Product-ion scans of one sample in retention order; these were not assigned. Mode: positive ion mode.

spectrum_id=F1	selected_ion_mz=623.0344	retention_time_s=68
286.1372 = 34
301.0353 = 29
324.0008 = 29
392.1497 = 30
413.1297 = 44
475.9785 = 28
477.9934 = 29
507.8383 = 37
529.2718 = 34
623.0333 = 100
END

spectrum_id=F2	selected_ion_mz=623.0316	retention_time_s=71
112.0541 = 39
115.0834 = 34
168.0691 = 36
217.1398 = 42
442.8594 = 37
477.9929 = 42
527.9233 = 38
534.9348 = 44
558.0183 = 51
623.0306 = 100
END

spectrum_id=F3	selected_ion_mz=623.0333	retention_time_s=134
233.0611 = 30
249.0810 = 30
294.9477 = 32
297.9666 = 28
314.2142 = 29
382.9532 = 28
477.9894 = 47
540.0029 = 48
541.0120 = 34
623.0286 = 100
END

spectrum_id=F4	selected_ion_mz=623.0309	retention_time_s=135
290.0013 = 36
314.8666 = 37
329.6541 = 37
432.8599 = 37
471.9366 = 44
475.9945 = 52
508.1836 = 42
523.1296 = 38
540.0056 = 49
623.0233 = 100
END

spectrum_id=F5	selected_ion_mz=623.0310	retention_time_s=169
218.2042 = 55
312.9816 = 47
333.1638 = 62
337.0941 = 45
413.9822 = 67
438.2233 = 47
448.3646 = 50
473.2279 = 46
477.9792 = 48
623.0346 = 100
END

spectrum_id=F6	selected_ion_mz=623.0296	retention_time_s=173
185.0079 = 48
229.9697 = 40
317.0428 = 43
391.9526 = 41
462.8293 = 61
467.5285 = 55
499.6018 = 44
532.0465 = 51
541.0024 = 43
623.0215 = 100
END

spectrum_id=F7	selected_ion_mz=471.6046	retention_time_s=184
129.0999 = 27
136.0619 = 100
145.0496 = 24
152.0558 = 86
215.1349 = 28
229.1564 = 37
250.0933 = 19
330.0600 = 37
348.0718 = 23
356.1568 = 20
END

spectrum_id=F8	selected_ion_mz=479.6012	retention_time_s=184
97.0286 = 12
136.0622 = 42
152.0557 = 100
153.0576 = 23
159.0748 = 10
186.0748 = 12
189.0848 = 10
217.0782 = 12
309.0343 = 11
446.1408 = 13
END

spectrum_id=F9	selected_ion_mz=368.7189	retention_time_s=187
129.1009 = 100
130.1030 = 25
226.1542 = 79
235.0805 = 26
244.1617 = 53
254.1462 = 22
312.0998 = 19
323.2119 = 26
325.1754 = 22
342.1501 = 23
END

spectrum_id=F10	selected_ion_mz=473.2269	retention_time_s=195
187.1047 = 18
214.1185 = 21
215.1311 = 20
217.0778 = 18
229.1184 = 19
229.1542 = 100
230.1547 = 24
244.1363 = 19
245.0810 = 23
357.1712 = 29
END

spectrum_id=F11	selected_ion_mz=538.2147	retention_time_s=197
133.0590 = 85
155.0813 = 26
167.0844 = 30
210.0442 = 23
215.1361 = 26
216.0908 = 23
227.0636 = 64
229.1478 = 28
244.0883 = 100
277.1180 = 38
END

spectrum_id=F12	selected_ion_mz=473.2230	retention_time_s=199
102.0576 = 20
110.0712 = 25
112.0583 = 18
129.1052 = 41
136.0575 = 24
159.0740 = 20
212.1450 = 22
217.0782 = 20
229.1522 = 100
241.1201 = 18
END

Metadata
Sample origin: Homo sapiens
Mass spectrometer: maXis
Material: cystic fibrosis sputum
Clinical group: cystic fibrosis
Dose: pH 8.5
Treatment: culture in medium at set pH
Data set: WinCF pH Experiment Dec 2015
